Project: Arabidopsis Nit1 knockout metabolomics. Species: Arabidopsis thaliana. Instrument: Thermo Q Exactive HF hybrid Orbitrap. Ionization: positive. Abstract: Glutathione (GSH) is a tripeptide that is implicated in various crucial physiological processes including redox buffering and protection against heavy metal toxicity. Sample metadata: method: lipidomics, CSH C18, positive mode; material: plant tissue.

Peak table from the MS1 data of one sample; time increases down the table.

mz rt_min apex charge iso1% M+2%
782.7608 10.64 6.8e5 1 57 -
820.5496 10.65 5.3e5 - - -
214.0804 10.65 1.9e6 - - -
750.6273 10.66 7.5e5 1 34 -
546.5124 10.67 5.0e6 - - -
1022.8914 10.67 4.0e6 1 79 33
847.7316 10.67 3.7e6 1 66 20
1027.8466 10.67 1.5e6 1 79 33
425.8020 10.67 6.6e5 2 63 -
463.4303 10.67 6.3e5 - - -
410.7785 10.68 1.6e6 2 52 -
392.7785 10.68 1.1e6 2 48 -
784.5497 10.68 1.4e6 1 44 -
714.6769 10.68 5.9e5 1 58 -
299.2738 10.71 2.1e6 - - -
173.6595 10.71 1.8e6 2 11 -
161.1327 10.71 1.4e6 - - -
135.1170 10.71 1.3e6 - - -
257.2266 10.71 1.2e6 - - -
173.6644 10.71 1.2e6 - - -
175.1487 10.71 1.1e6 - - -
147.1171 10.71 1.1e6 - - -
677.6246 10.71 1.1e6 1 49 -
173.9103 10.71 9.8e5 - - -
203.1797 10.71 9.1e5 - - -
149.1327 10.71 8.5e5 - - -
327.3049 10.71 8.3e5 1 22 -
562.5356 10.71 7.9e5 - - -
189.1640 10.71 6.7e5 - - -
173.9151 10.71 6.2e5 - - -
313.2896 10.71 5.7e5 - - -
271.2424 10.71 5.6e5 - - -
721.6617 10.71 5.3e5 - - -
131.1630 10.72 2.2e6 - - -
1074.0003 10.72 2.1e6 1 77 33
243.2111 10.72 1.2e6 1 24 -
547.5158 10.72 1.1e6 - - -
217.1953 10.72 6.3e5 - - -
285.2581 10.73 1.5e6 - - -
715.5799 10.73 1.4e6 1 50 16
808.5499 10.73 7.7e5 - - -
795.6997 10.73 7.6e5 1 59 -
414.4098 10.73 6.2e5 - - -
868.7909 10.73 5.6e5 1 60 -
315.3053 10.73 5.4e5 - - -
880.7918 10.74 5.4e6 1 71 27
778.7444 10.74 1.2e6 1 46 15
885.7467 10.74 6.5e5 - - -
492.4053 10.74 6.1e5 - - -
992.8443 10.76 5.2e6 1 82 28
747.6089 10.76 1.5e6 1 61 21
850.7872 10.76 5.8e5 1 70 15
613.5713 10.76 5.6e5 - - -
997.7995 10.77 2.1e6 1 66 27
214.1020 10.77 1.3e6 - - -
738.7136 10.77 8.1e5 1 45 -
214.1056 10.77 5.4e5 - - -
163.1330 10.78 1.9e6 - - -
233.1125 10.78 6.2e5 - - -
395.3677 10.78 1.2e6 1 39 -
279.1528 10.78 9.6e5 1 13 -
409.3834 10.81 3.5e6 1 36 -
902.8183 10.81 1.8e6 - - -
411.3996 10.81 1.3e6 1 33 -
749.6966 10.81 1.0e6 1 58 18
713.6217 10.81 9.6e5 1 59 9
876.8026 10.81 8.4e5 1 61 19
907.7738 10.81 7.9e5 1 66 22
708.6664 10.81 5.9e5 1 47 -
150.0269 10.83 3.6e6 - - -
928.8340 10.83 1.5e6 1 82 19
903.8218 10.83 1.3e6 - - -
933.7893 10.83 6.6e5 1 65 -
830.7762 10.83 6.6e5 1 62 33
747.6815 10.83 5.3e5 1 59 -
424.7940 10.86 3.9e6 2 60 -
848.5811 10.86 1.6e6 1 55 19
477.4464 10.86 6.1e5 1 33 -
411.7862 10.89 1.9e6 2 51 -
822.5653 10.89 7.5e5 - - -
214.1021 10.91 1.4e6 - - -
701.6220 10.91 1.3e6 1 62 17
978.8648 10.94 4.4e6 1 75 33
696.6666 10.94 1.3e6 1 62 17
983.8204 10.94 1.0e6 1 94 31
939.9123 10.94 7.3e5 1 63 27
399.3991 10.94 5.7e5 1 36 -
409.3834 10.96 1.4e6 - - -
868.8282 10.96 1.0e6 - - -
423.3990 10.97 3.1e6 1 34 9
806.5346 10.97 2.2e6 1 45 -
913.7784 10.97 2.1e6 1 65 27
613.5715 10.97 1.4e6 1 44 16
383.3677 10.97 9.6e5 1 36 -
830.7762 10.99 1.1e6 1 62 -
403.7706 11.00 1.8e6 2 57 -
392.7785 11.00 6.3e5 2 39 -
167.0341 11.00 5.7e5 - - -
209.0811 11.01 1.7e6 1 12 -
191.0706 11.01 1.2e6 - - -
784.5500 11.01 1.1e6 1 42 7
327.3049 11.04 1.2e6 1 23 -
844.7919 11.04 1.1e6 1 70 44
463.4304 11.04 1.1e6 1 42 -
395.3678 11.04 1.0e6 1 35 -
726.7136 11.04 1.0e6 1 63 17
839.7054 11.04 7.8e5 1 47 19
325.2895 11.04 7.1e5 1 30 -
177.1641 11.04 5.9e5 - - -
339.3054 11.04 5.3e5 1 31 -
562.5355 11.05 1.5e6 1 45 6
279.1527 11.09 1.0e6 - - -
780.7602 11.09 5.4e5 1 71 -
425.8019 11.10 5.0e6 2 49 -
850.5970 11.10 1.8e6 1 57 14
913.7782 11.10 1.5e6 1 60 28
613.5718 11.10 8.1e5 1 44 -
410.7785 11.10 7.3e5 2 50 -
214.1021 11.12 1.4e6 - - -
150.0269 11.13 3.5e6 1 3 -
216.0947 11.13 1.0e6 - - -
696.6665 11.14 7.1e5 1 43 21
747.6088 11.14 1.6e6 1 58 15
547.5155 11.14 1.1e6 1 7 -
953.8106 11.14 9.2e5 1 63 21
562.5356 11.14 8.9e5 1 42 -
149.0206 11.14 7.1e5 - - -
327.3050 11.14 6.5e5 1 26 -
409.3833 11.14 6.3e5 - - -
990.9373 11.14 5.7e5 1 64 -
141.0006 11.15 4.9e6 - - -
948.8544 11.16 5.3e6 1 71 25
132.1384 11.17 6.1e5 - - -
1000.8494 11.19 9.4e5 1 83 24
956.8650 11.19 9.3e5 1 69 30
930.8500 11.19 7.5e5 1 63 -
808.5500 11.21 3.2e6 1 49 14
404.7784 11.21 2.8e6 2 55 -
1020.8756 11.22 5.2e6 1 80 30
1025.8309 11.22 1.9e6 1 81 32
858.8075 11.23 1.4e6 1 74 24
915.7940 11.27 3.3e6 1 66 20
424.7940 11.27 1.8e6 - - -
613.5716 11.27 1.5e6 1 48 -
728.6408 11.27 1.4e6 - - -
848.5806 11.27 8.3e5 1 42 -
409.3832 11.27 6.7e5 1 34 -
279.1775 11.27 5.4e5 - - -
722.6822 11.29 3.8e6 1 55 16
727.6373 11.29 2.6e6 - - -
1006.8962 11.29 1.3e6 1 82 31
425.2958 11.29 1.2e6 - - -
846.8072 11.31 3.5e6 1 59 17
411.7863 11.31 1.0e6 2 52 -
826.5972 11.31 1.0e6 1 43 19
216.9230 11.31 9.1e5 - - -
851.7623 11.31 6.3e5 1 58 -
413.8017 11.32 2.5e6 2 61 -
413.2667 11.36 2.7e6 1 31 -
863.7630 11.36 1.2e6 1 53 16
226.9516 11.36 9.1e5 - - -
324.2172 11.36 9.1e5 1 19 -
323.1970 11.36 6.3e5 - - -
858.8075 11.37 3.1e6 1 69 25
898.8387 11.37 2.6e6 1 72 -
903.7935 11.37 5.4e5 1 66 36
900.8455 11.39 6.2e5 1 21 -
806.5336 11.39 1.1e6 1 50 -
403.7705 11.39 7.8e5 2 44 -
317.1152 11.39 5.4e5 - - -
915.7942 11.40 1.2e6 1 80 25
150.0269 11.42 4.2e6 - - -
910.8386 11.42 5.0e6 1 74 25
392.7783 11.43 4.6e6 2 45 -
545.5089 11.43 3.6e6 1 48 10
846.8074 11.43 3.3e6 1 70 23
851.7627 11.43 1.4e6 1 67 24
214.1056 11.44 6.7e5 - - -
950.8730 11.45 6.1e5 1 57 -
850.5971 11.47 8.0e5 1 42 13
681.6344 11.48 5.0e6 1 57 18
698.6610 11.48 1.7e6 1 53 16
997.8145 11.48 1.1e6 1 76 29
1003.8970 11.48 7.5e5 1 91 -
244.2168 11.48 7.2e5 2 28 -
244.4675 11.48 5.6e5 - - -
425.8018 11.49 1.8e6 2 62 -
214.0742 11.49 7.0e5 - - -
880.8341 11.52 7.2e5 1 48 22
281.1653 11.55 1.3e6 - - -
414.2702 11.55 7.0e5 - - -
236.0730 11.56 1.4e6 - - -
397.3834 11.58 1.6e6 1 33 -
808.5499 11.59 1.7e6 1 53 -
404.7784 11.60 1.4e6 2 56 -
279.1414 11.60 5.3e5 - - -
1058.9997 11.61 1.6e6 1 72 37
891.7938 11.61 1.3e6 1 81 20
912.8542 11.61 1.3e6 1 80 36
848.8227 11.62 2.3e6 1 70 22
613.5721 11.62 1.0e6 - - -
380.2799 11.62 8.3e5 - - -
141.0006 11.63 4.5e6 - - -
214.1020 11.63 1.7e6 - - -
367.2677 11.63 1.4e6 - - -
746.6311 11.64 5.3e5 - - -
135.1169 11.65 3.9e6 - - -
386.3781 11.65 2.8e6 - - -
1016.9170 11.65 2.7e6 1 74 26
273.2579 11.65 2.0e6 1 19 -
229.1954 11.65 1.9e6 - - -
205.1954 11.65 1.9e6 - - -
313.2892 11.65 1.6e6 1 14 -
371.3133 11.65 1.4e6 - - -
162.1360 11.65 1.0e6 - - -
737.6964 11.65 8.5e5 1 58 -
261.2581 11.65 7.6e5 - - -
159.1171 11.65 7.2e5 - - -
165.1640 11.65 7.1e5 - - -
176.1517 11.65 6.6e5 - - -
257.2266 11.67 3.5e6 1 24 -
731.6597 11.67 3.4e6 1 18 -
203.1797 11.67 3.0e6 1 13 -
707.6719 11.67 3.0e6 1 61 17
219.2110 11.67 2.6e6 - - -
259.2423 11.67 2.4e6 - - -
189.1640 11.67 2.0e6 - - -
725.7766 11.67 1.6e6 - - -
285.2578 11.67 1.6e6 1 13 -
201.1640 11.67 1.4e6 - - -
725.6250 11.67 1.4e6 - - -
133.1013 11.67 1.3e6 - - -
245.2267 11.67 1.0e6 - - -
301.2892 11.67 9.9e5 - - -
745.6273 11.67 9.7e5 - - -
299.2735 11.67 8.5e5 - - -
179.1796 11.67 6.3e5 - - -
147.1170 11.67 4.7e6 1 12 -
149.1327 11.67 2.5e6 - - -
217.1953 11.67 2.0e6 1 16 -
247.2424 11.67 1.7e6 1 13 -
387.3822 11.67 9.5e5 - - -
193.1953 11.67 9.2e5 - - -
378.1846 11.67 8.0e5 - - -
360.8309 11.68 1.4e6 - - -
378.1785 11.68 1.3e6 - - -
175.1483 11.69 4.4e6 - - -
181.1709 11.69 4.3e6 2 14 -
181.1761 11.69 2.7e6 2 14 -
287.2736 11.69 2.4e6 1 27 -
181.4217 11.69 2.4e6 - - -
233.2267 11.69 1.9e6 1 12 -
728.7115 11.69 1.7e6 - - -
215.1797 11.69 1.7e6 - - -
181.4268 11.69 1.5e6 - - -
163.1483 11.69 1.2e6 - - -
350.2545 11.69 1.0e6 - - -
751.7079 11.69 1.0e6 - - -
938.8694 11.69 7.7e5 1 78 -
241.1952 11.69 7.0e5 - - -
145.1014 11.69 7.0e5 - - -
131.0856 11.69 6.5e5 - - -
447.3475 11.69 5.6e5 - - -
260.2458 11.69 5.4e5 - - -
271.2422 11.69 9.9e5 - - -
812.5804 11.71 2.2e6 1 52 -
826.5958 11.71 8.6e5 - - -
836.8223 11.72 6.9e5 1 45 -
413.8014 11.72 1.3e6 2 43 -
191.0705 11.73 1.4e6 - - -
406.7940 11.73 1.1e6 2 67 -
912.8539 11.73 1.1e6 1 65 -
891.7935 11.73 8.9e5 1 67 -
613.5717 11.73 7.7e5 - - -
614.5744 11.73 6.1e5 - - -
931.8252 11.74 9.5e5 1 64 -
952.8855 11.75 2.5e6 1 62 32
167.0341 11.75 7.4e5 - - -
698.6608 11.76 2.6e6 1 49 13
1005.9136 11.76 1.1e6 1 68 -
999.8305 11.76 7.8e5 1 71 31
244.7208 11.76 7.1e5 2 16 -
341.3209 11.76 5.6e5 - - -
141.0008 11.78 4.8e6 - - -
214.1056 11.78 6.2e5 - - -
784.5497 11.79 3.6e6 1 44 16
392.7783 11.79 2.5e6 2 46 -
545.5089 11.80 1.6e6 1 46 11
874.8389 11.81 1.7e6 1 67 26
619.6184 11.81 1.6e6 1 49 11
919.8251 11.81 1.2e6 - - -
920.8285 11.81 1.1e6 1 33 -
302.1448 11.84 1.6e6 - - -
966.9022 11.84 1.3e6 1 64 33
908.8656 11.84 1.0e6 1 74 19
414.2701 11.84 6.1e5 1 14 -
216.9230 11.84 5.8e5 - - -
279.1739 11.85 5.6e5 - - -
413.2667 11.86 2.3e6 - - -
874.8387 11.88 1.2e6 1 54 -
940.8851 11.88 7.5e5 1 92 38
1049.9039 11.89 4.6e6 1 68 29
749.6968 11.89 3.3e6 1 55 16
824.8230 11.89 1.6e6 1 60 16
766.7236 11.89 1.0e6 1 61 -
551.5558 11.89 5.5e5 1 36 -
1071.9589 11.89 5.4e5 1 85 -
420.8099 11.90 8.5e5 2 43 -
981.7781 11.91 8.3e5 2 70 -
840.6127 11.91 8.1e5 - - -
132.1384 11.92 7.1e5 - - -
131.1625 11.93 3.0e6 - - -
1127.0629 11.94 1.9e6 1 71 42
812.5810 11.94 1.1e6 1 55 8
406.7941 11.94 8.4e5 2 49 -
952.9074 11.95 6.6e5 1 70 -
784.5495 11.96 1.2e6 1 43 -
392.7784 11.96 8.0e5 2 50 -
959.8566 11.97 5.4e6 1 74 28
698.6609 11.97 3.1e6 1 56 17
864.8538 11.97 1.2e6 1 74 -
238.7208 11.97 8.1e5 - - -
613.5714 11.97 7.5e5 1 47 -
985.8717 11.97 7.1e5 1 90 35
238.9716 11.97 6.0e5 - - -
919.8249 11.97 5.9e5 1 50 -
636.6453 11.97 5.7e5 1 42 -
341.3209 11.97 5.6e5 - - -
477.4463 11.97 5.6e5 1 36 -
619.6184 11.97 2.2e6 1 56 14
1006.8930 11.97 9.6e5 1 71 -
921.8398 11.97 7.9e5 1 61 -
1017.7871 11.98 8.6e5 2 130 -
545.5088 12.00 1.3e6 1 43 -
988.8053 12.00 8.4e5 - - -
903.8728 12.00 6.2e5 1 64 -
434.8252 12.01 1.3e6 2 51 -
868.6441 12.01 1.1e6 1 58 16
994.9325 12.02 3.4e6 1 84 24
1054.7984 12.02 2.1e6 2 135 -
1020.9479 12.02 1.1e6 1 78 29
749.6963 12.02 3.3e6 1 62 17
1051.9197 12.02 2.5e6 1 83 36
766.7237 12.02 1.4e6 1 48 -
429.3732 12.03 1.3e6 1 32 -
968.9174 12.04 7.8e5 1 85 -
1024.8148 12.04 6.7e5 2 129 -
840.6130 12.04 6.3e5 1 56 -
687.6814 12.04 1.1e6 1 57 -
902.8696 12.04 9.2e5 - - -
985.9425 12.04 9.1e5 - - -
141.0005 12.05 4.5e6 - - -
1091.3074 12.06 1.9e6 2 186 -
130.1615 12.06 5.5e5 - - -
1061.8236 12.07 1.3e6 2 125 -
397.3835 12.07 5.3e5 - - -
980.9383 12.07 1.3e6 1 64 -
339.3052 12.07 7.5e5 - - -
448.8410 12.08 2.6e6 2 46 -
1128.3177 12.08 2.5e6 - - -
1113.0108 12.08 2.1e6 1 93 36
1008.9484 12.08 2.1e6 1 91 36
896.6750 12.09 2.9e6 1 44 14
613.5715 12.09 2.2e6 1 47 -
619.6184 12.09 2.1e6 1 49 -
918.9014 12.09 1.7e6 1 66 27
681.6342 12.09 1.6e6 1 50 19
1099.3338 12.09 1.3e6 2 121 -
1100.8327 12.09 1.2e6 1 49 -
947.8571 12.09 9.4e5 1 76 -
1101.3326 12.09 8.0e5 2 74 -
987.8889 12.09 7.1e5 1 73 -
698.6616 12.09 6.1e5 - - -
636.6451 12.10 7.5e5 1 34 -
868.6438 12.10 8.3e5 - - -
214.0741 12.10 7.1e5 - - -
1165.3264 12.11 3.2e6 - - -
1136.3432 12.11 1.7e6 2 130 -
1048.9796 12.12 4.4e6 1 82 37
749.6965 12.12 3.2e6 1 54 16
445.3681 12.12 2.6e6 1 35 -
1027.9196 12.12 1.5e6 1 83 24
766.7233 12.12 1.3e6 1 60 -
451.3576 12.12 9.4e5 - - -
434.8254 12.12 6.5e5 2 62 -
687.6814 12.12 9.6e5 1 62 -
1172.8528 12.12 9.0e5 2 163 -
932.9145 12.12 8.0e5 1 53 -
930.9009 12.13 8.6e5 1 63 -
535.4306 12.14 1.4e6 1 51 13
924.7064 12.14 7.6e5 1 63 -
462.8568 12.15 7.1e5 - - -
141.0006 12.15 4.2e6 - - -
1115.0264 12.15 1.8e6 1 67 35
896.6750 12.15 1.5e6 1 68 -
1008.9693 12.15 1.2e6 1 78 -
448.8409 12.15 1.0e6 2 68 -
996.9483 12.16 2.2e6 1 71 31
543.4932 12.16 9.2e5 1 43 -
339.3052 12.16 5.6e5 - - -
